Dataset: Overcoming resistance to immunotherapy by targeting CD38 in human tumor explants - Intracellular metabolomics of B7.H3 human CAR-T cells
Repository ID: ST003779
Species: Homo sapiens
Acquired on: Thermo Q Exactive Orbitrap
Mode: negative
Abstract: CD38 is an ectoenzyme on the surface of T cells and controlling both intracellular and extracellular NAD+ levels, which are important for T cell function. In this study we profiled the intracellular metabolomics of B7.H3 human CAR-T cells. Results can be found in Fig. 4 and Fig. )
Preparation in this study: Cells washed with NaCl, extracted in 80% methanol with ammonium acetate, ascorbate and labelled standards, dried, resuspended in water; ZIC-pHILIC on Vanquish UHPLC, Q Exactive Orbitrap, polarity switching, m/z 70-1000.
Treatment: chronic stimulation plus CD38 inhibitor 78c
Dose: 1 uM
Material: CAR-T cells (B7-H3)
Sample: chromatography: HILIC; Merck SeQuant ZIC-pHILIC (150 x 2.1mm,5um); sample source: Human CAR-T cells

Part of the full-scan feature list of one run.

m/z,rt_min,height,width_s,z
245.077,8.62,1.8e6,13,-
145.023,8.62,1.8e6,13,-
361.057,8.62,1.5e6,8,-
115.003,8.64,3.5e7,12,1
87.008,8.64,7.0e6,8,-
145.014,8.66,1.2e9,12,1
96.969,8.66,2.3e7,12,1
180.990,8.66,1.7e7,10,1
214.996,8.66,1.7e7,12,1
161.009,8.66,1.0e7,22,1
363.037,8.66,5.4e6,16,-
144.006,8.66,5.1e6,14,-
196.985,8.66,4.0e6,10,-
337.040,8.66,2.4e6,8,-
222.991,8.66,2.3e6,16,-
117.019,8.66,1.6e6,21,-
198.982,8.66,1.5e6,10,-
381.078,8.66,1.5e6,7,-
390.048,8.68,3.7e6,10,1
71.014,8.70,3.5e6,14,-
379.032,8.70,1.3e6,12,-
190.035,8.72,1.1e8,13,1
99.008,8.72,4.3e6,20,-
391.032,8.72,3.2e6,10,1
320.062,8.72,1.4e6,15,-
96.969,8.74,2.9e7,9,1
88.040,8.74,7.5e6,12,-
92.928,8.74,7.1e6,12,-
88.004,8.74,6.6e6,12,-
160.025,8.74,6.5e6,12,-
94.925,8.74,5.2e6,10,-
294.009,8.74,3.7e6,12,-
105.019,8.74,2.5e6,16,-
189.051,8.74,1.8e6,14,-
247.994,8.74,1.4e6,16,-
129.019,8.76,5.3e7,10,1
191.019,8.76,2.8e7,12,1
198.954,8.76,3.7e6,9,-
85.029,8.76,3.3e6,10,-
226.012,8.76,2.1e6,14,-
286.911,8.76,2.0e6,7,-
199.049,8.76,2.0e6,9,-
252.941,8.76,1.5e6,9,-
251.003,8.76,1.4e6,8,-
390.981,8.76,1.3e6,10,-
215.032,8.78,2.6e7,8,1
208.934,8.78,8.6e6,8,-
87.008,8.78,7.8e6,15,1
219.050,8.78,7.4e6,20,-
123.061,8.78,3.9e6,10,-
210.931,8.78,3.9e6,7,-
118.051,8.78,3.9e6,12,-
330.918,8.78,2.4e6,10,1
134.046,8.78,2.4e6,9,-
294.993,8.78,2.3e6,8,-
285.025,8.78,2.2e6,12,1
201.017,8.78,1.7e6,7,-
312.908,8.78,1.7e6,9,1
275.040,8.78,1.7e6,12,1
319.006,8.78,1.6e6,6,-
383.046,8.78,1.6e6,13,1
258.920,8.78,1.4e6,9,-
163.073,8.79,9.6e6,12,-
174.040,8.79,8.8e6,10,1
142.998,8.79,4.7e6,20,-
323.061,8.79,2.9e6,10,1
111.008,8.79,1.9e6,10,-
187.024,8.79,1.8e6,12,-
291.071,8.79,1.8e6,7,-
154.062,8.79,1.6e6,9,-
379.068,8.79,1.5e6,10,1
305.051,8.79,1.4e6,14,-
226.996,8.81,1.5e7,9,1
231.062,8.81,1.0e7,10,1
242.079,8.83,4.9e6,10,1
217.035,8.83,3.7e6,10,1
231.051,8.83,1.8e6,8,-
292.072,8.85,5.2e6,9,1
197.807,8.87,2.2e6,8,-
195.810,8.87,1.7e6,8,-
439.148,8.89,1.7e6,15,-
171.006,8.91,7.9e6,10,1
318.095,8.91,5.7e6,10,1
256.095,8.91,2.5e6,10,1
337.058,8.93,9.5e6,13,1
365.053,8.93,6.4e6,13,1
353.053,8.93,3.8e6,13,1
309.063,8.93,3.7e6,13,1
336.062,8.93,2.5e6,13,-
197.021,8.93,1.9e6,10,-
364.056,8.93,1.9e6,11,-
422.143,8.95,1.7e6,8,1
130.051,8.95,1.4e6,10,-
165.040,8.99,3.7e8,10,1
339.073,8.99,2.8e8,9,1
338.077,8.99,7.0e7,9,-
269.013,8.99,5.8e6,16,-
331.088,8.99,4.4e6,9,1
268.017,8.99,1.8e6,15,-
94.980,9.00,1.8e7,18,-
353.069,9.00,5.6e6,10,1
187.022,9.00,3.3e6,12,-
191.036,9.02,1.6e6,13,-
92.047,9.02,1.5e6,10,-
307.047,9.04,1.8e6,14,1
353.089,9.10,1.6e6,18,1
343.041,9.12,2.7e6,14,1
346.991,9.12,2.5e6,9,1
235.045,9.12,1.5e6,38,1
94.980,9.14,1.8e7,9,-
226.996,9.14,2.1e6,10,1
245.030,9.22,1.5e6,29,1
145.062,9.28,8.4e6,10,1
101.024,9.29,3.5e6,10,-
165.019,9.29,1.4e6,19,-
337.041,9.29,1.3e6,50,1
247.093,9.29,1.3e6,13,-
119.035,9.33,2.3e6,17,1
662.102,9.33,2.0e6,12,1
367.051,9.35,1.4e7,22,1
124.007,9.39,3.0e7,12,1
129.019,9.41,3.9e6,13,-
300.039,9.41,1.9e6,12,1
322.021,9.41,1.3e6,12,1
115.003,9.43,1.0e7,10,1
358.046,9.43,4.8e6,10,-
375.037,9.43,4.2e6,13,1
347.042,9.43,1.6e6,9,1
131.046,9.43,1.4e6,10,-
175.024,9.45,3.9e8,14,1
359.042,9.45,1.9e7,10,1
351.056,9.45,1.1e7,12,1
174.017,9.45,7.3e6,15,-
317.031,9.45,6.7e6,13,1
278.998,9.45,3.3e6,15,1
316.035,9.45,1.7e6,13,-
418.092,9.45,1.5e6,12,1
339.056,9.45,1.4e6,16,1
421.096,9.47,5.9e6,12,1
373.038,9.47,1.6e6,10,-
201.021,9.47,1.3e6,13,1
115.003,9.49,8.1e6,5,-
175.017,9.49,2.4e6,13,-
186.004,9.53,1.6e7,12,1
362.036,9.53,6.9e6,12,1
261.072,9.55,5.7e6,12,1
114.019,9.55,3.9e6,13,1
94.980,9.62,1.6e7,7,-
133.014,9.62,1.5e6,50,-
273.024,9.66,5.0e6,13,1
243.014,9.68,1.5e7,12,1
171.030,9.68,2.0e6,13,1
309.080,9.70,3.3e6,14,1
306.076,9.72,6.3e6,14,1
219.050,9.74,1.5e6,14,1
214.048,9.78,5.9e6,10,1
94.980,9.84,1.7e7,5,-
319.078,9.84,2.0e6,14,1
247.045,9.84,1.7e6,28,1
146.045,9.86,7.2e7,9,1
152.059,9.86,1.1e7,10,-
128.035,9.86,8.6e6,10,1
145.014,9.86,6.6e6,48,-
102.056,9.86,3.4e6,10,1
168.027,9.86,2.8e6,12,1
315.080,9.86,2.3e6,9,1
174.040,9.87,1.4e7,9,1
275.040,9.87,1.4e6,29,1
94.980,9.91,1.8e7,9,-
132.030,10.03,1.7e7,10,1
137.040,10.03,1.0e7,9,-
75.009,10.05,4.2e6,10,1
171.006,10.09,1.1e7,10,1
435.077,10.11,6.4e6,15,1
160.025,10.11,2.9e6,31,1
426.022,10.11,2.7e6,13,1
337.105,10.15,6.6e6,13,1
336.109,10.15,1.5e6,12,-
277.056,10.18,8.7e6,20,1
218.030,10.18,1.5e6,74,1
346.007,10.22,1.4e6,16,1
164.056,10.24,6.1e7,16,1
351.102,10.24,3.0e6,12,1
364.069,10.26,4.0e6,20,1
268.029,10.26,2.6e6,16,1
186.038,10.26,2.4e6,16,1
89.024,10.28,2.3e6,25,-
87.009,10.30,7.5e6,8,-
606.074,10.30,2.0e6,13,1
117.019,10.30,1.6e6,29,1
382.079,10.32,2.0e6,12,1
111.008,10.38,6.0e6,8,-
427.053,10.47,2.4e7,16,1
390.036,10.47,1.0e7,17,-
426.056,10.47,5.8e6,16,-
99.009,10.47,4.8e6,8,1
130.022,10.47,2.4e6,10,-
152.980,10.47,1.9e6,22,-
217.015,10.47,1.6e6,19,-
409.042,10.49,5.7e7,16,1
391.032,10.49,4.1e7,17,1
408.046,10.49,1.4e7,17,-
165.040,10.49,5.3e6,23,1
85.029,10.49,3.4e6,10,1
191.019,10.51,9.3e7,22,1
209.030,10.51,2.4e7,21,1
87.009,10.51,1.8e7,5,1
401.057,10.51,1.7e7,20,1
111.008,10.51,9.6e6,16,1
419.067,10.51,7.5e6,19,1
423.038,10.51,1.9e6,19,-
245.030,10.51,1.7e6,16,-
487.019,10.51,1.4e6,20,-
147.030,10.53,6.2e7,21,1
129.019,10.53,5.1e7,21,-
94.980,10.53,2.0e7,20,-
383.046,10.53,1.5e7,21,1
101.024,10.53,1.3e7,19,1
145.014,10.53,5.1e6,20,-
75.008,10.53,1.8e6,14,-
83.014,10.53,1.4e6,20,-
87.008,10.55,1.8e7,21,-
424.041,10.55,1.3e6,13,-
407.027,10.57,6.6e6,12,1
425.037,10.57,3.9e6,13,1
163.024,10.57,3.1e6,13,1
247.030,10.57,3.0e6,10,-
406.031,10.57,2.1e6,12,-
207.014,10.59,3.1e6,12,1
294.993,10.59,2.3e6,27,-
372.970,10.65,1.4e6,78,1
390.981,10.67,1.5e6,79,1
103.003,10.73,1.9e6,11,1
105.019,10.78,9.3e6,6,-
128.035,10.78,7.8e6,12,1
172.025,10.78,3.7e6,11,-
86.025,10.78,1.7e6,12,-
217.035,10.82,1.4e6,13,1
177.004,10.84,2.0e6,18,1
337.088,10.84,1.4e6,21,1
133.014,10.88,1.3e7,9,1
96.969,10.88,1.8e6,43,-
115.003,10.88,1.7e6,11,-
179.056,10.90,1.6e7,12,1
105.019,10.90,1.4e7,11,-
365.053,10.90,1.6e6,9,1
243.062,10.92,1.6e6,12,1
345.057,10.94,4.7e6,11,1
273.072,10.94,3.6e6,11,1
527.955,10.94,2.3e6,18,1
142.998,10.94,1.8e6,12,-
263.474,10.94,1.5e6,18,2
505.987,10.96,1.1e7,13,1
185.009,11.00,1.3e6,11,1
319.030,11.02,2.2e6,11,1
245.030,11.02,2.2e6,11,1
75.008,11.06,2.3e6,11,-
388.965,11.08,2.8e6,8,1
272.040,11.08,1.8e6,13,1
393.011,11.10,4.8e6,15,1
407.027,11.10,2.5e6,12,1
392.015,11.10,1.4e6,10,-
379.032,11.12,1.5e6,20,-
415.036,11.17,3.5e6,15,1
423.022,11.19,2.5e8,14,1
135.030,11.19,2.5e8,19,1
422.025,11.19,6.0e7,14,-
207.014,11.19,5.6e7,16,1
437.018,11.19,4.6e6,13,1
456.992,11.19,1.9e6,13,1
307.047,11.19,1.3e6,15,1
351.037,11.21,3.0e6,20,-
88.988,11.21,1.3e6,10,-
459.000,11.23,2.1e6,16,-
94.980,11.25,2.2e7,29,-
76.970,11.25,1.6e6,172,-
157.011,11.25,1.5e6,30,-
310.988,11.27,4.1e6,30,1
228.996,11.27,2.0e6,40,1
279.052,11.27,1.4e6,21,-
156.030,11.31,4.2e6,16,1
239.003,11.35,2.0e6,40,-
88.988,11.50,1.4e6,19,-
94.980,11.52,1.8e7,5,1
204.998,11.54,2.7e6,15,1
335.006,11.60,2.4e6,9,1
300.949,11.60,1.7e6,12,-
118.998,11.62,9.7e6,11,1
178.982,11.62,1.5e6,12,-
129.019,11.62,1.4e6,9,1
201.004,11.64,4.4e6,21,1
149.009,11.64,2.7e6,11,1
94.980,11.68,1.8e7,5,-
88.988,11.80,5.0e6,5,-
312.007,11.82,4.6e6,8,-
362.084,11.82,1.8e6,13,1
76.970,11.82,1.3e6,15,-
313.003,11.84,1.8e7,8,1
165.040,11.84,7.1e6,12,1
390.981,11.84,6.0e6,8,1
209.030,11.84,4.2e6,11,1
389.984,11.84,1.5e6,8,-
88.988,11.90,5.6e7,4,1
345.057,11.90,1.5e6,12,1
304.995,11.91,1.5e6,8,1
307.011,11.93,4.0e6,9,1
617.153,11.93,2.2e6,12,-
305.062,11.93,1.7e6,12,1
88.988,11.97,1.2e8,12,1
220.939,11.97,2.5e7,11,1
298.916,11.97,1.9e7,8,-
282.956,11.97,5.0e6,8,1
376.894,11.97,4.5e6,8,1
132.995,11.97,2.6e6,8,-
110.970,11.97,2.1e6,9,-
204.979,11.97,2.1e6,8,1
299.915,11.97,1.6e6,8,1
281.960,11.97,1.3e6,8,-
148.954,11.99,5.7e6,11,1
76.970,11.99,1.3e6,5,-
94.980,12.01,2.0e7,23,-
209.975,12.01,4.5e6,20,-
290.946,12.01,2.7e6,19,-
210.972,12.03,1.9e7,19,1
270.938,12.03,1.2e7,19,-
269.942,12.03,2.8e6,19,-
312.942,12.03,1.4e6,13,-
288.949,12.05,3.7e7,20,-
287.953,12.05,9.1e6,20,-
366.927,12.07,8.5e6,20,1
289.948,12.07,3.8e6,20,1
200.965,12.07,3.7e6,16,1
348.916,12.07,3.4e6,20,1
198.954,12.07,2.3e6,25,-
365.930,12.07,2.0e6,21,-
76.970,12.07,1.4e6,62,-
94.980,12.15,2.0e7,12,-
96.960,12.21,2.3e6,9,-
133.014,12.21,1.3e6,9,1
94.980,12.23,1.9e7,14,-
129.019,12.25,1.8e6,5,-
173.009,12.25,1.6e6,15,1
372.970,12.27,5.4e6,13,1
294.993,12.29,4.0e6,13,1
191.019,12.31,4.5e7,13,1
111.008,12.31,3.0e6,14,1
321.046,12.49,2.8e6,13,1
94.980,12.52,1.7e7,11,-
261.025,12.52,2.0e6,12,1
317.062,12.56,1.8e6,14,1
94.980,12.62,1.7e7,10,-
194.905,12.62,1.6e6,33,-
175.024,12.64,1.8e6,13,1
333.046,12.64,1.7e6,24,1
319.030,12.74,2.7e6,13,1
94.980,12.86,1.6e7,25,-
116.983,13.14,2.8e7,26,1
94.980,13.38,1.6e7,23,-
189.004,13.40,1.6e7,11,1
231.014,13.40,1.3e6,13,1
347.025,13.54,7.9e6,15,1
142.998,13.56,2.1e6,15,1
140.983,13.57,2.6e6,17,1
94.980,13.59,1.6e7,20,-
153.112,13.61,1.5e6,18,-
320.062,13.71,1.3e6,12,1
127.003,13.73,5.4e6,15,1
94.980,13.99,1.4e7,5,-
94.980,14.03,1.6e7,32,1
154.947,14.03,2.0e6,202,-
173.104,14.13,3.4e6,18,-
172.958,14.15,6.7e6,202,-
183.112,14.15,5.1e6,18,-
347.025,14.52,1.7e6,18,1
194.905,14.72,1.3e7,74,-
272.883,14.72,5.6e6,74,-
195.905,14.72,2.1e6,67,-
116.928,14.72,1.5e6,68,-
350.860,14.86,1.3e6,72,-
94.980,14.88,1.5e7,32,-
238.891,15.42,1.4e6,20,-
406.902,15.78,1.3e6,157,-
94.980,15.80,1.4e7,22,-
94.980,16.03,1.4e7,34,-
232.924,16.72,2.5e6,47,-
94.980,16.76,1.3e7,16,-
94.980,17.02,1.4e7,13,-
100.985,17.18,1.4e6,255,-
94.980,17.61,1.3e7,23,-
100.985,17.63,2.1e7,6,-
80.011,17.81,8.1e6,6,1
124.001,17.81,1.5e6,26,-
202.952,17.82,7.8e6,24,-
400.867,17.84,1.7e8,19,1
334.895,17.84,1.5e8,21,-
268.923,17.84,7.7e7,22,1
367.881,17.84,5.6e7,18,1
347.885,17.84,5.5e7,18,1
506.831,17.84,3.7e7,18,1
791.741,17.84,5.6e6,15,1
